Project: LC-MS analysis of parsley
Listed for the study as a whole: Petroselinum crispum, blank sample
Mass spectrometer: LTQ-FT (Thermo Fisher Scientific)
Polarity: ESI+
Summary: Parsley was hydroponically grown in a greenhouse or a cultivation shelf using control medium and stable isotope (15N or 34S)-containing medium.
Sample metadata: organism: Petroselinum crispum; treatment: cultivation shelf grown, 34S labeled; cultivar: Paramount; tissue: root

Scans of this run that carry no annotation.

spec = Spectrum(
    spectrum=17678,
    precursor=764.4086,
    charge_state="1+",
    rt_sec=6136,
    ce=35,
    peaks={364.3375: 18, 392.2679: 100, 461.3511: 36, 500.4314: 20, 518.3072: 43, 594.4199: 19, 612.3840: 72, 689.5356: 85, 745.6079: 23, 746.6500: 81}
)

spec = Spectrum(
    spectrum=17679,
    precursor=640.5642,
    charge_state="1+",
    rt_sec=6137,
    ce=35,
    peaks={369.3065: 18, 371.2776: 48, 388.4561: 7, 389.2731: 58, 390.2499: 7, 407.0532: 41, 611.6458: 46, 612.6849: 20, 621.5401: 100, 622.6121: 43}
)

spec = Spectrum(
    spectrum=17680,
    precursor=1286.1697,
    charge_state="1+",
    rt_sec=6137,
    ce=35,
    peaks={624.7321: 32, 678.7045: 49, 719.4622: 32, 939.1534: 34, 1091.4589: 39, 1093.9065: 62, 1158.3157: 47, 1209.5642: 60, 1255.1475: 100, 1268.9160: 69}
)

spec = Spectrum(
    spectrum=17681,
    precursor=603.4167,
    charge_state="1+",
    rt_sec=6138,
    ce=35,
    peaks={374.2625: 7, 409.3517: 23, 411.3362: 8, 451.5244: 9, 526.4602: 6, 543.5316: 5, 557.8085: 6, 568.5374: 5, 585.5214: 100, 586.5645: 31}
)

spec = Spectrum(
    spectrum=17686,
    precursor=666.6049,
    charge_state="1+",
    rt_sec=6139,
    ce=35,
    peaks={355.2642: 18, 412.4952: 19, 460.4062: 29, 534.6690: 30, 560.7292: 23, 630.3512: 35, 639.7914: 55, 647.8224: 73, 648.6540: 100, 649.7401: 35}
)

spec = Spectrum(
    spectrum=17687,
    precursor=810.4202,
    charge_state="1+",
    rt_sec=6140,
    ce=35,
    peaks={388.1811: 5, 493.3646: 17, 501.5966: 4, 550.2396: 9, 566.4319: 4, 568.3238: 100, 580.3293: 4, 613.5308: 5, 735.4245: 9, 792.6353: 6}
)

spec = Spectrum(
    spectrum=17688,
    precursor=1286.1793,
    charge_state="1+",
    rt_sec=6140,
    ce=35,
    peaks={954.1077: 53, 972.9553: 61, 1033.3861: 56, 1069.0034: 63, 1097.9868: 65, 1142.9087: 83, 1214.5378: 67, 1229.5114: 63, 1268.8687: 100, 1269.4844: 65}
)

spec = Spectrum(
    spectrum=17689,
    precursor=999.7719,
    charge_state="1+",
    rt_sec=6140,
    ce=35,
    peaks={492.9362: 48, 649.6163: 41, 727.8162: 41, 748.6063: 46, 750.9926: 40, 912.0448: 37, 938.5688: 49, 942.0658: 53, 980.7753: 66, 981.6583: 100}
)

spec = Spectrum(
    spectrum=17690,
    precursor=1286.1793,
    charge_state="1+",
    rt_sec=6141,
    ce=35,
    peaks={511.4850: 47, 841.9352: 51, 907.4712: 67, 954.9949: 48, 967.0638: 88, 1007.8571: 46, 1062.9414: 95, 1222.0187: 63, 1239.9957: 76, 1268.0360: 100}
)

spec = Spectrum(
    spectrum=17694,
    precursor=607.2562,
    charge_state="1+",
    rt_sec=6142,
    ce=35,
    peaks={487.3004: 4, 519.4030: 15, 529.4047: 3, 547.3771: 100, 548.3940: 9, 561.3653: 3, 575.4943: 4, 579.4144: 91, 580.4346: 9, 589.4993: 8}
)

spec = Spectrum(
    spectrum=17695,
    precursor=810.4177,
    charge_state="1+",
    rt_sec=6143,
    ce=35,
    peaks={388.3752: 5, 493.3273: 8, 550.4393: 7, 567.2509: 9, 568.3743: 100, 580.3611: 5, 707.4521: 5, 735.3990: 6, 791.9844: 9, 792.7543: 7}
)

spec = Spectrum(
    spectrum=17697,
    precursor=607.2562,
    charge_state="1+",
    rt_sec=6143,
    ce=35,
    peaks={487.3839: 5, 519.3589: 17, 520.5220: 7, 547.3704: 100, 548.4055: 39, 561.4487: 4, 575.3547: 4, 579.3891: 96, 580.4342: 40, 589.4547: 7}
)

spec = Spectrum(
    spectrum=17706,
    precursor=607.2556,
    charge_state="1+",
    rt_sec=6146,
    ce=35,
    peaks={487.3720: 4, 519.3865: 16, 529.2481: 3, 547.3876: 99, 548.3668: 8, 561.5524: 4, 575.4392: 3, 579.4292: 100, 580.4958: 11, 589.4019: 6}
)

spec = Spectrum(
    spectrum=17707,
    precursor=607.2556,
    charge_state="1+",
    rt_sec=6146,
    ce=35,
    peaks={487.3499: 4, 519.3881: 15, 520.4133: 6, 547.3872: 99, 548.3815: 34, 561.3812: 5, 575.4005: 4, 579.4284: 100, 580.4517: 32, 589.3989: 6}
)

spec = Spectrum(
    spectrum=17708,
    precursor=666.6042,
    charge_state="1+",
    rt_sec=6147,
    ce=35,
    peaks={334.3839: 8, 406.3718: 7, 453.5084: 7, 536.2967: 10, 608.8967: 7, 621.9923: 9, 635.8399: 7, 647.7896: 100, 648.5595: 47, 649.4625: 17}
)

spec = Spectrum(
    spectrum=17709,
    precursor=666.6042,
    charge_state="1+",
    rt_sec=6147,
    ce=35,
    peaks={311.2181: 13, 485.5653: 10, 555.1414: 11, 564.4727: 11, 609.3350: 17, 631.0821: 14, 639.3143: 16, 648.7185: 92, 649.5834: 100, 650.5153: 10}
)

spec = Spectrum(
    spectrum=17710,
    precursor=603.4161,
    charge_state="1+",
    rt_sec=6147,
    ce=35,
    peaks={327.2538: 2, 328.3078: 2, 345.2556: 3, 409.3216: 100, 410.3027: 14, 545.4109: 3, 585.4628: 99, 586.5342: 22}
)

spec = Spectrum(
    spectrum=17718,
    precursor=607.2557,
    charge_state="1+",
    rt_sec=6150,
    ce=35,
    peaks={487.3195: 4, 519.3738: 15, 529.4161: 3, 547.4178: 100, 548.4448: 8, 561.4396: 3, 575.4413: 3, 579.4197: 97, 580.4445: 8, 589.4858: 6}
)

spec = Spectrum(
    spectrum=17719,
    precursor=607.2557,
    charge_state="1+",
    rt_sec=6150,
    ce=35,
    peaks={519.3784: 16, 520.4100: 6, 529.4094: 3, 547.3617: 100, 548.3513: 39, 561.3837: 3, 575.3929: 4, 579.4019: 97, 580.4146: 37, 589.3877: 6}
)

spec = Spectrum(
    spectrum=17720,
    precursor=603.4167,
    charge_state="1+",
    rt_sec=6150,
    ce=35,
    peaks={345.2780: 3, 409.3276: 72, 426.3674: 3, 585.3853: 100}
)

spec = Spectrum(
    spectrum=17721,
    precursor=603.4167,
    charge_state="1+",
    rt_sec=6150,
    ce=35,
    peaks={345.3088: 3, 409.3522: 83, 410.3176: 5, 545.3714: 4, 585.4577: 100, 586.5464: 11}
)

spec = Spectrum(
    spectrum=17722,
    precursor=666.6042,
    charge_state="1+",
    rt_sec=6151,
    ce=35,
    peaks={355.1061: 13, 395.4035: 17, 437.4597: 9, 556.6851: 10, 583.5869: 22, 625.8619: 11, 630.8909: 16, 648.7169: 100, 649.6490: 69, 650.9117: 28}
)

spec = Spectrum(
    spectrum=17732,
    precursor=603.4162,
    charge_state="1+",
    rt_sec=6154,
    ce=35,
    peaks={409.3284: 11, 542.5894: 9, 545.0311: 8, 545.7137: 11, 557.5643: 11, 559.6309: 14, 575.5376: 7, 584.5717: 48, 585.6104: 100, 586.4294: 11}
)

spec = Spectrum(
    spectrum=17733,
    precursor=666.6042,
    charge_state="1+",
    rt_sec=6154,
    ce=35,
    peaks={337.2981: 6, 370.4312: 6, 535.6981: 6, 555.6448: 5, 579.3934: 7, 625.4907: 5, 640.7374: 5, 648.6732: 100, 649.4219: 27, 650.1002: 8}
)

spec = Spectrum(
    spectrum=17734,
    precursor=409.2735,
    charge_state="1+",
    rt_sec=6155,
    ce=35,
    peaks={191.2174: 2, 243.2048: 3, 333.2643: 3, 351.3455: 6, 363.3964: 2, 373.3329: 3, 381.4041: 2, 391.3214: 100, 392.2554: 5}
)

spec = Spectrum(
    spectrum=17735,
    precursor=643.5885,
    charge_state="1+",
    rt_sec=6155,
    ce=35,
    peaks={206.8495: 12, 282.3253: 16, 313.0023: 12, 335.1498: 13, 515.5104: 14, 585.6124: 22, 597.3969: 12, 624.6221: 40, 625.5446: 100, 626.4567: 15}
)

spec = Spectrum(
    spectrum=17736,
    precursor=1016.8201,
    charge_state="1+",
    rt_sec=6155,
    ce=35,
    peaks={327.1386: 48, 500.1960: 33, 527.3008: 88, 727.3286: 75, 728.0108: 31, 871.9578: 54, 888.5303: 37, 972.1692: 47, 998.4392: 100, 999.1943: 61}
)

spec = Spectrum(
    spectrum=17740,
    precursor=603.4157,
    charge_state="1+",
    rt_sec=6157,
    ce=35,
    peaks={515.5274: 13, 528.6890: 16, 543.3410: 13, 544.9023: 13, 545.6777: 21, 557.5151: 15, 567.4852: 34, 584.6860: 100, 585.6177: 94, 586.5099: 12}
)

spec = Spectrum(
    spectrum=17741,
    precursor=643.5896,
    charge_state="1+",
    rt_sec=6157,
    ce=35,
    peaks={527.3076: 19, 583.5111: 28, 585.6854: 65, 596.7530: 28, 597.7377: 28, 610.7275: 18, 613.2935: 20, 625.0129: 100, 625.6757: 64, 626.5881: 36}
)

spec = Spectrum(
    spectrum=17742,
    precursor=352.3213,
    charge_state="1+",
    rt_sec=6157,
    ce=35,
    peaks={317.2925: 8, 335.2228: 100}
)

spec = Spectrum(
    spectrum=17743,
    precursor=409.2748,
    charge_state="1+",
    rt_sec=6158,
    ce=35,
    peaks={243.1108: 2, 333.3515: 2, 351.3865: 7, 377.3457: 3, 391.3071: 100, 392.3435: 4}
)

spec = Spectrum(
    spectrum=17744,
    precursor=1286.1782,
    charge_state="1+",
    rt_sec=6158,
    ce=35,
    peaks={586.5316: 40, 613.5285: 59, 621.6754: 56, 764.7019: 45, 1025.8967: 73, 1037.0105: 67, 1065.6001: 39, 1169.3119: 53, 1240.2927: 43, 1268.3712: 100}
)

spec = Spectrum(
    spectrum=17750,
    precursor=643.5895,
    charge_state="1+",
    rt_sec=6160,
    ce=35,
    peaks={371.4112: 14, 514.5837: 16, 585.5898: 31, 596.6799: 35, 597.6353: 18, 599.1530: 15, 615.5343: 16, 624.6294: 64, 625.4896: 100, 626.5273: 54}
)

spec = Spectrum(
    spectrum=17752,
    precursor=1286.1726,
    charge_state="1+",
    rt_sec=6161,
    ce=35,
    peaks={399.6827: 43, 698.5873: 35, 731.3579: 54, 742.7657: 37, 1002.1538: 100, 1008.7831: 46, 1040.2351: 33, 1152.5983: 87, 1217.8761: 51, 1242.9050: 82}
)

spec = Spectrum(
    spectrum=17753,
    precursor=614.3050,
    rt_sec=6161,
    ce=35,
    peaks={475.0715: 15, 479.4331: 16, 491.4167: 66, 539.4415: 50, 553.0569: 20, 555.4381: 20, 567.5325: 37, 568.4564: 30, 595.5455: 100, 596.5275: 66}
)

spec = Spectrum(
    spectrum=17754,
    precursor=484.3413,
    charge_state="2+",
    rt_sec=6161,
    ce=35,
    peaks={269.2166: 18, 275.2802: 13, 276.2733: 12, 279.2096: 10, 297.1853: 100, 401.6172: 10, 407.3786: 33, 452.4322: 7, 465.4053: 26, 466.3587: 39}
)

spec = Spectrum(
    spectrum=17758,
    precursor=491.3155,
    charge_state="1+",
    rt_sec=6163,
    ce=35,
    peaks={353.3357: 26, 403.2497: 30, 420.4019: 16, 431.3450: 49, 433.4213: 51, 445.2240: 24, 449.0583: 21, 455.4613: 21, 472.4736: 75, 473.4943: 100}
)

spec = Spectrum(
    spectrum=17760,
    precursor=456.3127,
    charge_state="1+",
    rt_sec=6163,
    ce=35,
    peaks={282.1811: 10, 297.1833: 54, 393.3758: 16, 407.2883: 100, 410.3021: 13, 423.3207: 23, 424.3431: 24, 437.3618: 51, 438.0993: 9, 438.7030: 80}
)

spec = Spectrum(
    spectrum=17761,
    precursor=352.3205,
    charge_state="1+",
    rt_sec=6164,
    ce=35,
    peaks={226.1674: 3, 299.2479: 2, 310.1836: 2, 333.6585: 3, 335.3602: 100}
)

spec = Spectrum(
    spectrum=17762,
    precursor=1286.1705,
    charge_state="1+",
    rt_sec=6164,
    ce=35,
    peaks={591.7749: 56, 857.8011: 55, 888.1384: 69, 903.0096: 100, 1021.2354: 72, 1136.5347: 59, 1207.9663: 71, 1218.0581: 45, 1219.9016: 82, 1239.5825: 75}
)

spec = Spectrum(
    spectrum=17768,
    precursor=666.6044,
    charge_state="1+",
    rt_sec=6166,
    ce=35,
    peaks={266.3086: 3, 457.9452: 6, 553.5322: 3, 554.6299: 6, 569.4933: 6, 607.4125: 4, 610.5275: 6, 647.7197: 100, 648.6409: 18, 649.7945: 7}
)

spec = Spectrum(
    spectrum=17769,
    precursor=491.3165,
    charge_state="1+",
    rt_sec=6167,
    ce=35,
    peaks={353.2877: 21, 403.2932: 15, 431.4209: 27, 432.3950: 18, 433.3404: 25, 445.2841: 19, 463.5110: 16, 472.4663: 52, 473.3197: 100, 474.4991: 14}
)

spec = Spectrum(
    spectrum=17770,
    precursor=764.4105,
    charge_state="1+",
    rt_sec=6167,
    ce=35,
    peaks={364.3569: 19, 392.2495: 100, 461.4927: 32, 518.4327: 26, 519.5021: 15, 537.3649: 18, 594.3836: 16, 612.3045: 63, 689.5157: 62, 746.6652: 33}
)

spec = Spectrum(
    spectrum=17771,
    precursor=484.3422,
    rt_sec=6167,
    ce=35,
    peaks={227.1129: 8, 269.1183: 15, 297.1182: 100, 392.3098: 14, 407.3729: 18, 426.3540: 9, 434.2965: 14, 442.8993: 15, 465.3407: 20, 466.2962: 44}
)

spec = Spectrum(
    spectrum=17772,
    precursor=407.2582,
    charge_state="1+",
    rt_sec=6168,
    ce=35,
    peaks={227.0896: 11, 229.1563: 12, 253.2582: 7, 265.1151: 11, 299.3040: 10, 313.2845: 8, 351.2871: 16, 361.2637: 19, 379.3062: 100, 389.2278: 54}
)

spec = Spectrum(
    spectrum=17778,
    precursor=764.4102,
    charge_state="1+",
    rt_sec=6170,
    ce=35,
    peaks={364.2828: 18, 374.3083: 14, 392.3083: 100, 461.3956: 28, 500.3896: 18, 518.3840: 43, 594.4008: 15, 612.3876: 54, 689.5549: 70, 746.6972: 37}
)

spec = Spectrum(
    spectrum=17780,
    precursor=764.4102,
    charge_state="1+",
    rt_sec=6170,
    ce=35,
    peaks={392.4076: 100, 393.3945: 35, 461.2487: 24, 518.3173: 32, 519.4471: 23, 612.3603: 47, 613.3546: 30, 689.4470: 67, 690.4887: 37, 746.5497: 37}
)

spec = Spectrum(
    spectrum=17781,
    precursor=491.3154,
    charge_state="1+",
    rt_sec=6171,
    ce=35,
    peaks={351.2408: 11, 391.3871: 15, 403.2159: 12, 431.3548: 30, 433.4854: 34, 447.4180: 13, 472.4673: 35, 473.4243: 100, 474.4310: 13, 476.3712: 11}
)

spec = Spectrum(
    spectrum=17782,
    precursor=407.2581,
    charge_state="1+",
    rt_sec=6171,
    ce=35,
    peaks={229.1573: 13, 253.1304: 8, 265.1857: 10, 295.1756: 6, 299.2272: 11, 313.2847: 11, 351.2831: 14, 361.3339: 23, 379.3283: 100, 389.2809: 68}
)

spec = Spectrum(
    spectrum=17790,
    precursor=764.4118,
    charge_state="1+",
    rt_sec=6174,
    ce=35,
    peaks={364.3996: 14, 392.2667: 100, 461.2115: 28, 500.3398: 23, 518.4509: 27, 594.4875: 15, 612.3867: 54, 688.8605: 20, 689.5690: 60, 746.6363: 40}
)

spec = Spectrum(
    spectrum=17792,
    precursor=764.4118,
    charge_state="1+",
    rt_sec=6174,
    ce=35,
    peaks={392.2874: 100, 393.3419: 57, 518.4772: 34, 519.4600: 28, 612.3871: 47, 613.4228: 34, 689.6039: 39, 690.4774: 38, 746.6410: 37, 747.5506: 40}
)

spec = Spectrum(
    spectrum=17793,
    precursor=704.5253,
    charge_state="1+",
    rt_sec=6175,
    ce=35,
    peaks={585.8594: 22, 612.9683: 38, 613.6142: 57, 645.4437: 16, 660.5421: 24, 668.5946: 18, 672.7398: 58, 685.7136: 35, 686.7535: 100, 687.7679: 20}
)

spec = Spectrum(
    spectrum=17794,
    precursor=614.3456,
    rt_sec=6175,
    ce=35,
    peaks={553.5047: 36, 555.5888: 30, 567.4733: 22, 568.5726: 18, 569.3220: 25, 571.4966: 19, 577.9012: 22, 582.7917: 16, 595.4593: 100, 596.6353: 52}
)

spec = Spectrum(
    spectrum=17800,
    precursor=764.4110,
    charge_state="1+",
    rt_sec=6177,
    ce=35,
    peaks={392.2632: 100, 393.3126: 54, 518.4205: 37, 519.4048: 42, 612.3478: 49, 613.3513: 48, 689.4697: 61, 690.4119: 50, 746.6519: 64, 747.7641: 47}
)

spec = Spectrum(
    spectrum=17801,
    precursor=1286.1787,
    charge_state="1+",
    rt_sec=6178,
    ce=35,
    peaks={785.5237: 26, 958.0613: 84, 1074.7948: 27, 1116.7015: 33, 1209.0352: 100, 1213.0165: 36, 1224.9502: 31, 1229.1006: 26, 1268.3262: 47, 1269.1113: 65}
)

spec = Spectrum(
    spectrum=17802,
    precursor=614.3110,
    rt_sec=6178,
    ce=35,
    peaks={473.5182: 17, 525.4371: 22, 555.3079: 24, 564.3834: 16, 567.5870: 26, 569.5338: 27, 571.7487: 15, 595.5681: 100, 596.4733: 53, 597.5071: 46}
)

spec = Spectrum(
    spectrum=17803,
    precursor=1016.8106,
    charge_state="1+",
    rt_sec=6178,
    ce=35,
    peaks={521.7629: 25, 727.3583: 35, 863.9895: 42, 915.5358: 27, 942.8848: 29, 956.2948: 24, 957.6462: 24, 980.8492: 22, 997.8818: 39, 998.8914: 100}
)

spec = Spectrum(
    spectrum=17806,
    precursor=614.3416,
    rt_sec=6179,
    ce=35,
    peaks={441.3994: 20, 550.5305: 15, 555.5323: 16, 557.1729: 14, 564.4542: 13, 567.5530: 41, 568.6870: 37, 581.5999: 15, 595.5473: 100, 596.5995: 41}
)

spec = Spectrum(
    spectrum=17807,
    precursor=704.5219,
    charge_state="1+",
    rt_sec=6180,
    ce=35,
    peaks={549.4014: 16, 606.4401: 12, 613.8206: 15, 615.9898: 10, 645.5038: 21, 671.7008: 13, 676.7235: 24, 685.7462: 59, 686.6843: 100, 687.7444: 43}
)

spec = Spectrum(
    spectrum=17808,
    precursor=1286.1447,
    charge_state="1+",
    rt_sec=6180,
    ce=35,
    peaks={435.1303: 44, 506.8698: 45, 837.1979: 27, 844.6749: 21, 885.7496: 22, 1015.4097: 49, 1101.3704: 27, 1148.0630: 28, 1254.3888: 47, 1269.0181: 100}
)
